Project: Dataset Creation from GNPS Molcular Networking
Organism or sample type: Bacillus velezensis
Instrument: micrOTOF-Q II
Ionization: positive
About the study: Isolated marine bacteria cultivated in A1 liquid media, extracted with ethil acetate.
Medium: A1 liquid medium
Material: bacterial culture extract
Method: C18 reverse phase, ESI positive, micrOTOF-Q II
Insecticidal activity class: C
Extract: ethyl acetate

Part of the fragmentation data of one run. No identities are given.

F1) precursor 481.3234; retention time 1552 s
91.047 112
93.067 102
95.082 216
97.062 81
105.068 296
106.073 73
107.085 282
109.092 130
111.042 67
115.056 61
117.075 115
119.083 217
121.100 92
125.058 77
133.106 100
144.092 67
145.102 110
267.195 77
277.190 66
279.175 84
281.187 112
291.206 69
305.205 106
311.176 68
323.198 95
331.239 70
337.248 78
363.253 61
416.260 60
443.268 92
444.258 134
445.292 84
461.275 604
462.271 132
463.303 66
479.288 999

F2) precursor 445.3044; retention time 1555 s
105.066 486
107.090 324
116.059 251
116.991 206
117.070 491
125.070 229
131.084 251
145.104 257
259.206 201
273.188 268
279.228 251
291.196 340
292.213 653
293.206 273
295.222 268
308.237 285
311.183 246
317.222 246
318.164 212
321.245 234
332.237 486
333.256 318
335.202 296
337.214 195
349.226 212
352.153 268
367.234 279
371.241 268
379.311 206
380.272 301
389.200 195
399.310 881
403.822 234
410.296 391
427.297 458
443.236 999

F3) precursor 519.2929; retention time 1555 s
91.048 26
103.060 28
109.106 18
119.096 29
121.060 39
130.039 19
133.099 21
182.098 19
252.128 29
270.076 67
271.022 20
281.197 23
288.085 128
300.082 27
303.162 19
311.118 93
344.653 19
345.284 19
363.191 23
365.212 21
367.232 24
369.311 19
374.140 23
381.292 27
389.196 19
404.139 58
421.226 19
422.287 39
450.246 173
451.256 38
457.340 22
462.256 20
467.302 20
493.311 19
517.344 105
519.290 999

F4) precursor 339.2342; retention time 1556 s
91.048 148
92.912 52
96.933 165
105.070 132
107.069 32
115.052 116
128.061 229
129.064 148
145.101 144
155.087 273
156.112 132
168.060 52
186.903 84
265.114 128
278.307 24
281.225 160
283.160 233
296.175 152
298.286 124
301.146 124
304.742 32
305.249 136
318.056 104
320.280 132
321.207 64
322.313 165
323.146 52
323.284 120
337.235 955
339.231 999

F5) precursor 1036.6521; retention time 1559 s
283.184 23
306.205 24
314.198 22
324.211 108
328.183 110
329.189 38
342.198 72
352.211 286
353.215 78
354.229 25
360.208 28
395.264 45
396.251 24
419.282 25
437.272 23
441.266 154
442.269 31
447.281 54
455.291 27
459.283 46
465.294 256
466.296 51
467.276 32
483.299 37
554.344 37
568.384 22
572.364 27
578.381 56
596.394 22
677.445 22
685.445 172
686.446 34
694.407 24
1018.641 47
1019.627 26
1036.649 999

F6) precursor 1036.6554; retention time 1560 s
283.188 29
324.216 95
328.184 153
329.198 34
334.206 20
342.198 61
343.207 34
352.210 404
353.209 76
360.211 39
370.219 24
395.256 33
419.286 34
423.267 30
437.277 26
441.270 151
442.274 38
447.276 31
448.277 20
455.299 44
459.270 27
465.292 248
466.296 85
467.245 33
483.300 39
526.353 23
527.365 23
554.357 22
578.380 80
596.378 21
677.435 26
685.439 165
686.450 72
1018.633 50
1019.633 45
1036.648 999

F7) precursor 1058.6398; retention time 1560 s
164.093 11
278.126 10
281.148 10
295.158 96
356.218 15
363.388 9
368.257 14
444.331 9
518.269 10
531.311 10
575.365 13
576.366 15
644.396 9
659.404 11
662.438 124
663.455 12
664.408 16
681.472 10
684.395 20
699.451 16
705.412 13
707.431 13
707.593 11
708.438 13
724.368 10
728.396 13
814.444 28
815.476 14
826.216 10
832.505 10
857.816 10
945.576 16
986.623 12
1039.655 12
1040.703 11
1058.632 999

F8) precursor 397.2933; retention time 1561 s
92.048 380
93.062 923
98.091 966
105.074 402
110.052 782
117.077 315
131.108 413
150.060 521
255.091 532
259.128 326
267.191 619
269.201 391
273.198 684
281.109 999
289.211 293
291.222 445
292.181 380
296.161 478
305.240 434
307.131 445
310.303 500
311.374 369
317.188 434
318.153 380
338.410 369
345.278 738
347.404 293
362.256 315
363.195 586
364.186 424
365.205 434
379.297 424
380.280 825
382.399 413
395.334 575
397.299 706

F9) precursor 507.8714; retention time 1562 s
93.064 84
110.081 68
112.042 109
119.081 80
121.055 107
133.078 140
142.069 99
169.210 97
219.743 84
262.123 76
264.104 74
267.195 78
286.111 95
287.195 80
293.234 70
309.190 82
323.205 99
328.684 76
340.206 120
348.198 95
353.222 105
354.207 111
362.274 80
400.251 84
406.741 72
407.221 999
408.226 307
462.335 74
474.310 91
487.327 72
490.235 82
493.398 113
495.387 76
497.584 95
505.361 223
506.287 97

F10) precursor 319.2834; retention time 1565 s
106.067 433
120.088 530
131.033 193
135.099 470
257.129 373
285.242 975
299.211 505
301.221 530
302.083 301
315.328 144
315.881 169
317.108 999
317.205 806

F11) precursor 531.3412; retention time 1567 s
97.059 453
105.072 777
107.095 583
116.062 389
119.083 675
130.040 629
130.156 453
133.081 453
253.120 379
267.140 666
268.261 712
269.150 379
271.162 333
275.200 398
279.098 518
298.199 426
309.134 379
321.196 481
348.101 342
349.210 999
350.268 342
353.289 398
359.232 481
381.285 370
387.214 361
395.247 361
399.261 435
408.432 361
416.303 361
443.299 481
477.291 351
480.295 342
493.333 379
516.232 426
529.282 490
529.439 583

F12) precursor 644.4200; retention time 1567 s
95.081 269
100.073 347
102.049 335
113.115 281
130.045 347
267.164 317
299.732 245
308.199 269
312.227 323
333.219 269
337.174 275
341.217 568
347.210 293
354.272 359
369.229 269
381.214 281
425.376 299
445.167 287
453.385 383
456.323 347
459.278 365
477.302 419
509.389 257
510.370 508
529.345 323
530.357 323
531.351 305
595.604 329
600.257 275
608.455 293
609.359 466
627.362 335
627.936 251
634.973 269
641.390 251
642.511 999

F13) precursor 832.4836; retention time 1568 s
97.110 130
101.052 216
105.062 311
109.000 136
119.084 219
132.101 142
133.094 186
134.109 133
250.132 144
257.145 178
268.217 136
295.254 136
297.184 197
297.260 136
303.068 214
323.222 191
341.188 189
344.774 133
389.189 142
390.245 125
432.291 172
445.304 999
446.305 946
447.319 225
463.318 422
464.321 480
465.321 294
537.340 144
543.335 133
617.267 125
720.516 280
725.382 191
726.368 136
727.375 180
745.388 136
774.268 150

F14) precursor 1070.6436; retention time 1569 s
338.227 38
352.238 107
359.128 35
360.196 38
362.142 89
370.259 75
394.161 88
397.224 35
411.219 39
441.261 77
442.268 33
459.285 50
465.341 67
466.326 49
475.218 128
489.228 43
504.265 45
520.174 49
524.304 70
525.298 70
588.299 74
606.311 59
630.371 48
655.400 41
662.443 36
684.416 87
685.409 46
686.449 44
719.388 116
728.388 46
988.621 42
1052.640 51
1056.618 231
1057.622 158
1058.651 49
1070.634 999

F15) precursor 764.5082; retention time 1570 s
136.076 153
157.085 75
278.132 56
286.181 47
295.159 999
296.168 127
316.113 79
344.161 62
349.204 76
365.214 76
367.222 123
368.213 52
379.309 62
384.273 55
407.215 69
423.307 50
470.343 547
471.350 159
472.343 48
478.240 61
515.354 75
523.467 62
543.348 92
553.199 51
577.515 152
578.508 72
615.417 78
633.414 102
635.407 48
714.490 49
732.477 321
733.578 52
746.476 394
747.484 183
762.549 70
764.517 157

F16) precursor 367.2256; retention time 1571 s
91.048 539
92.048 86
95.043 365
103.050 454
105.069 999
107.061 218
109.099 284
115.053 330
116.055 163
117.068 430
119.083 170
123.047 100
126.093 91
128.059 697
129.064 649
131.051 189
142.073 144
145.064 497
146.067 123
155.101 126
255.090 180
255.179 144
256.189 91
281.188 144
299.162 112
301.153 86
305.046 84
307.158 117
307.261 101
308.171 91
319.201 83
331.208 109
347.205 89
349.252 104
350.220 189
365.208 608

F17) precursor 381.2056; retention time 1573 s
91.050 240
95.054 215
98.089 175
103.049 255
104.051 215
105.066 999
106.074 225
108.064 285
115.057 440
119.040 165
121.028 425
131.096 230
133.063 225
143.088 320
144.057 165
147.039 225
168.126 240
278.251 180
281.107 240
289.176 205
291.241 255
297.141 200
301.000 185
301.142 190
307.255 165
309.218 170
310.235 165
317.181 175
319.026 195
345.160 230
346.278 175
363.220 385
363.322 185
363.428 165
364.237 185
365.312 300

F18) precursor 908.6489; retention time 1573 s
261.225 376
275.121 415
295.162 765
296.169 389
327.264 376
358.077 441
358.255 532
369.248 493
390.294 558
397.199 363
398.342 402
399.332 441
402.259 480
405.201 649
407.211 999
466.070 467
467.362 363
479.270 532
480.240 506
492.268 532
497.280 389
511.353 376
525.184 376
528.271 454
529.333 597
531.255 623
552.299 415
616.293 389
622.409 389
665.467 441
684.356 415
691.412 428
700.448 610
774.326 519
892.472 415
892.621 376

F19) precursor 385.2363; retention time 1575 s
91.050 509
92.052 61
94.071 42
95.079 82
97.022 48
103.047 334
104.057 182
105.069 999
107.077 335
108.056 68
109.105 169
111.039 65
115.060 108
116.062 45
117.068 349
119.073 82
122.066 50
129.068 375
130.075 137
131.086 97
132.054 59
133.097 155
143.103 42
144.055 50
155.073 73
235.133 42
256.185 67
259.143 65
265.141 55
281.185 75
331.210 68
349.218 300
350.224 106
351.274 83
367.220 243
368.229 119

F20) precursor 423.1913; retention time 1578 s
114.084 14
115.075 18
130.156 18
232.032 15
249.874 14
251.052 9
262.195 15
281.164 17
290.188 12
292.064 10
295.019 12
306.264 18
343.228 8
349.129 12
350.223 13
356.330 13
368.273 12
371.324 9
377.205 13
378.049 14
380.376 108
381.403 20
394.210 9
404.275 15
405.203 15
407.293 9
414.388 17
420.818 12
420.942 25
421.204 325
423.190 999

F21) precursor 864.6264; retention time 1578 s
117.067 281
133.078 303
145.050 385
227.151 274
266.162 296
294.161 274
305.258 274
352.117 274
353.213 318
368.252 414
369.234 340
374.245 414
384.259 355
402.227 259
405.244 259
408.207 266
409.217 244
434.348 363
467.159 303
479.289 229
480.343 274
495.439 259
521.310 237
534.313 252
544.204 296
574.352 326
575.086 340
585.314 244
593.357 259
628.467 281
660.254 237
718.591 289
772.382 274
833.528 266
848.602 999
849.604 518

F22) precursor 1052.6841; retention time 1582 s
283.178 42
296.182 40
326.240 87
328.188 145
338.235 73
342.199 157
350.229 140
360.217 65
368.238 167
370.260 87
395.255 43
441.270 151
451.307 48
455.287 56
459.272 59
463.314 49
467.306 46
469.325 43
481.330 126
483.327 49
485.273 45
499.328 41
526.358 51
576.363 51
594.412 41
685.448 237
686.446 94
699.453 50
1018.638 154
1019.633 90
1020.663 57
1034.675 46
1036.663 74
1038.663 81
1039.664 58
1052.686 999

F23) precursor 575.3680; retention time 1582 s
80.057 25
93.063 24
95.080 31
105.067 904
106.083 41
108.085 25
262.115 25
267.195 21
279.001 22
299.242 23
308.271 24
311.223 32
327.258 26
329.191 42
330.193 27
343.133 23
355.205 24
372.294 21
373.212 60
374.206 27
385.223 23
397.227 30
433.307 20
445.317 25
459.271 22
477.283 30
479.284 22
507.297 29
513.261 26
530.328 21
545.240 22
555.373 28
558.420 40
560.288 30
573.367 38
575.367 999

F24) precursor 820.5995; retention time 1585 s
119.053 26
133.093 48
265.162 30
273.713 25
289.172 26
302.291 43
309.186 50
310.189 26
349.030 29
353.219 48
366.251 28
385.211 27
397.217 26
398.245 44
423.305 87
424.330 27
425.232 25
438.855 34
441.269 76
452.375 27
456.717 29
474.810 31
479.276 27
512.366 66
539.699 32
551.513 26
635.364 38
663.393 26
687.277 26
739.434 41
784.387 26
803.567 210
803.788 31
804.569 227
805.574 49
820.595 999

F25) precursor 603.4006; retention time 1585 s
91.046 37
96.040 48
102.050 43
107.050 43
112.093 42
130.093 49
136.063 42
139.107 31
278.260 35
281.130 40
285.173 42
293.175 101
297.173 31
309.199 41
315.231 35
329.163 39
340.300 36
341.291 37
367.284 33
368.281 35
377.200 42
415.242 123
416.248 42
417.254 59
447.235 35
497.348 76
498.367 67
523.248 39
526.542 33
546.420 33
583.436 43
586.374 56
589.408 55
600.461 61
601.460 48
603.397 999

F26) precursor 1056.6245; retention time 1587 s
268.157 32
277.086 58
328.187 45
332.205 38
338.238 84
345.144 42
356.245 111
360.193 141
361.199 42
372.147 54
429.201 43
441.272 35
457.223 34
467.246 88
469.311 59
475.215 140
485.263 156
486.285 34
503.276 167
504.277 48
542.297 42
560.299 40
598.353 42
616.356 79
620.340 32
655.414 35
679.399 44
685.435 46
686.444 36
719.409 92
721.389 32
728.422 51
844.470 35
1038.623 61
1040.628 37
1056.626 999

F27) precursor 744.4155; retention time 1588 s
91.051 21
102.060 18
121.098 21
133.079 17
266.091 20
286.068 23
300.715 17
323.183 27
345.072 19
347.251 24
359.285 24
363.206 17
365.219 53
384.288 24
411.358 22
423.306 30
481.301 19
483.350 22
501.280 45
522.442 18
538.322 17
541.354 19
542.033 17
596.431 21
603.525 18
604.530 18
633.434 19
675.406 25
728.566 27
729.525 43
729.731 24
740.499 21
741.483 27
742.447 37
742.770 19
744.408 999

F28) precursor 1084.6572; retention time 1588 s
103.045 22
105.068 396
117.081 38
119.083 29
121.063 22
133.082 61
220.075 23
267.166 28
269.145 32
295.152 30
299.150 26
316.045 22
327.170 51
329.187 196
330.189 71
331.209 25
373.211 65
382.293 22
383.360 26
418.150 24
427.334 22
501.282 26
577.509 22
590.377 25
606.237 22
615.380 37
627.498 24
679.617 26
682.372 22
706.458 29
728.426 53
772.408 32
1068.627 28
1081.587 23
1082.622 27
1084.648 999

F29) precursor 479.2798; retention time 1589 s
91.048 18
97.075 23
105.071 17
107.076 19
109.103 50
110.051 10
122.062 14
123.038 15
129.070 14
131.083 15
142.063 15
147.114 10
263.177 52
264.176 11
269.185 16
279.175 36
281.192 56
287.183 19
289.143 13
297.182 25
305.202 14
306.189 11
323.203 39
343.171 11
349.212 11
411.270 13
415.291 16
425.265 18
426.240 35
443.261 66
444.250 47
445.257 22
461.278 196
462.281 71
477.282 14
479.279 999

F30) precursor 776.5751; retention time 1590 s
113.149 15
125.067 14
133.090 20
148.113 15
270.031 23
300.095 14
301.273 32
309.201 20
311.194 14
314.204 14
327.201 14
353.223 18
357.134 13
373.261 29
394.253 13
397.343 14
409.323 14
423.345 14
439.235 13
466.378 15
479.265 13
485.295 17
501.265 26
603.514 14
604.527 78
605.534 17
606.552 22
636.563 15
665.338 20
668.780 16
707.453 15
759.543 220
760.541 161
761.542 20
773.297 14
776.573 999

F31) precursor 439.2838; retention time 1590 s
95.081 115
99.047 140
105.063 93
115.057 84
117.061 130
129.063 99
133.082 118
135.115 133
169.003 140
279.223 118
280.967 133
284.220 999
285.213 90
288.237 115
296.017 121
299.299 121
301.135 133
302.110 102
314.219 81
315.207 81
324.080 245
324.236 158
327.278 130
350.220 121
351.219 149
379.299 78
380.272 102
387.292 118
396.481 109
398.213 143
403.232 239
405.319 130
421.260 363
423.052 99
437.304 897
437.729 102

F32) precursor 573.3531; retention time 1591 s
101.056 88
103.052 48
104.064 33
105.068 999
106.073 115
107.098 25
119.079 30
125.083 27
133.089 78
269.221 26
271.214 32
291.204 58
309.200 60
311.175 42
314.232 41
327.196 45
329.184 50
363.233 60
372.224 34
373.218 71
374.213 24
399.000 24
402.239 27
421.277 59
459.249 24
464.318 28
477.273 35
483.239 27
519.353 24
521.352 35
529.002 26
538.355 30
539.433 29
553.433 39
554.399 25
571.440 24

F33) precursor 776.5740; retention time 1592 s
105.067 10
119.089 18
123.050 10
279.093 10
283.273 11
298.101 10
299.264 9
301.265 23
316.139 10
327.203 11
328.741 12
344.303 13
345.300 10
353.211 27
397.244 22
399.111 9
417.305 10
442.274 18
461.236 11
501.270 30
523.253 32
591.349 23
603.507 21
604.530 45
662.368 10
665.357 14
687.092 10
716.506 10
752.522 12
753.475 10
759.534 194
760.321 11
760.539 146
761.541 52
762.541 20
776.568 999

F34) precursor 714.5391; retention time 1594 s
113.089 211
115.066 310
116.053 241
158.999 211
274.205 405
285.231 245
297.173 250
299.252 314
316.117 267
331.257 211
337.228 250
349.263 220
353.212 370
363.760 224
368.267 211
418.320 379
423.300 577
425.297 215
447.348 237
455.273 293
466.809 211
475.279 237
501.268 693
502.273 922
523.251 448
523.429 534
525.433 289
551.473 215
557.178 258
672.179 250
686.450 211
696.420 254
697.499 999
698.530 413
711.432 237
712.472 581

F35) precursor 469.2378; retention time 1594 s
89.019 301
95.082 263
96.082 353
97.064 383
101.077 255
105.077 255
129.049 263
133.081 368
134.010 271
141.064 458
143.084 278
149.005 240
265.051 278
269.160 331
277.157 398
301.135 398
313.292 255
317.235 451
367.227 361
369.357 248
371.180 338
372.348 263
376.280 248
393.359 271
399.362 278
406.273 308
407.245 436
409.137 323
417.320 368
436.329 278
438.401 271
452.453 999
453.451 519
454.369 278
466.343 278
467.344 368

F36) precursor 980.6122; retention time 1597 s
283.206 58
285.142 45
296.183 92
297.188 62
313.142 51
314.197 133
315.201 49
328.181 76
329.187 61
342.205 95
396.262 41
409.265 26
410.278 32
425.217 28
427.282 76
428.273 77
441.270 62
455.284 30
501.269 723
502.271 999
503.281 483
504.274 54
505.282 46
513.356 28
522.383 26
526.335 29
540.371 27
543.328 39
555.348 32
573.192 31
639.414 27
640.444 28
685.445 75
686.442 90
964.589 33
980.612 255

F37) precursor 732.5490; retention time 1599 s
117.086 11
130.037 8
133.087 18
301.271 35
309.187 15
310.200 11
353.211 6
397.242 7
417.300 7
441.265 20
477.374 7
479.286 9
487.311 7
501.273 10
502.280 9
523.255 16
535.306 6
547.341 26
583.438 8
584.429 6
628.471 7
671.495 12
672.473 10
697.499 6
715.513 274
716.098 7
716.526 74
717.514 30
718.509 8
729.452 14
730.478 11
732.543 999

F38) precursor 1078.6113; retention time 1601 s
297.081 22
323.112 20
344.287 18
395.234 20
405.172 21
463.232 18
502.258 24
523.251 35
524.272 22
564.384 19
580.369 20
591.386 21
685.416 38
816.439 32
844.460 19
845.489 24
872.730 20
900.497 23
916.514 28
929.538 32
944.597 25
945.559 38
1014.603 501
1015.608 448
1015.883 42
1016.605 124
1017.591 33
1025.261 32
1059.617 81
1060.634 33
1061.616 18
1063.566 18
1064.658 23
1075.630 49
1076.651 90
1078.605 999

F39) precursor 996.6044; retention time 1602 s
105.067 675
106.052 49
117.096 51
133.082 92
214.229 53
288.075 79
322.199 50
329.190 206
337.212 56
338.113 60
341.912 49
345.996 60
360.253 61
373.210 57
395.210 49
395.377 60
396.837 56
407.256 61
479.293 104
501.278 144
503.277 58
517.272 122
519.305 411
520.167 153
520.307 136
521.316 85
523.268 78
551.394 71
554.315 49
599.358 51
608.407 69
729.347 49
862.383 49
980.632 159
981.624 70
996.612 999

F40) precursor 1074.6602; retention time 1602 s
261.120 59
338.227 129
356.241 56
357.317 83
360.191 119
361.200 53
366.154 52
407.212 42
411.222 76
441.304 45
475.223 195
476.222 94
485.272 183
486.278 77
501.277 58
504.270 40
524.294 36
543.275 36
582.392 43
588.300 44
598.318 73
697.483 43
705.396 57
716.428 38
719.393 82
721.394 53
928.571 56
944.545 39
1014.604 428
1015.612 130
1056.617 999
1057.624 699
1058.621 277
1059.630 98
1072.628 95
1074.654 713
